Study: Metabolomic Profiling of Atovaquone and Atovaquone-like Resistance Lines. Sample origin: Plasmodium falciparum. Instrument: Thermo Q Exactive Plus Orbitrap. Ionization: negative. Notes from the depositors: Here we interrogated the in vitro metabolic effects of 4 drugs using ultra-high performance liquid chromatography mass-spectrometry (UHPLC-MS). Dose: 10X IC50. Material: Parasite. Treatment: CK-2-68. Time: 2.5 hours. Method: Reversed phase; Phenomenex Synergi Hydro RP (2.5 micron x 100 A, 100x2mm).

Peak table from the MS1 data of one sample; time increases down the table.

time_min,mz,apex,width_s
17.08,369.276,1.8e5,10
17.08,355.260,1.7e5,14
17.09,368.292,1.4e5,8
17.11,289.213,1.2e5,15
17.12,343.260,2.1e5,9
17.12,488.163,1.4e5,8
17.12,261.134,1.1e5,9
17.12,629.315,1.1e5,6
17.12,485.200,9.2e4,6
17.14,357.030,5.3e5,7
17.14,530.173,3.8e5,6
17.15,279.018,3.5e5,7
17.15,555.053,2.0e5,5
17.17,338.022,1.3e5,9
17.18,356.208,1.7e5,9
17.18,379.297,1.5e5,8
17.18,302.234,1.1e5,10
17.21,411.323,1.1e5,8
17.22,332.262,3.8e5,7
17.22,428.313,3.4e5,8
17.22,275.205,1.9e5,10
17.22,352.247,1.9e5,7
17.22,266.213,1.6e5,8
17.22,429.370,1.3e5,7
17.22,376.269,1.3e5,5
17.22,338.270,1.1e5,7
17.22,284.259,9.5e4,9
17.26,310.239,9.6e4,7
17.27,284.187,4.1e5,9
17.29,390.151,2.1e5,14
17.29,282.244,1.7e5,8
17.30,384.134,2.0e5,10
17.30,278.116,1.6e5,8
17.30,330.177,1.4e5,15
17.30,336.180,1.4e5,13
17.30,299.198,9.6e4,9
17.31,386.275,2.2e5,9
17.31,523.339,1.7e5,9
17.31,466.329,1.6e5,7
17.31,557.282,1.3e5,12
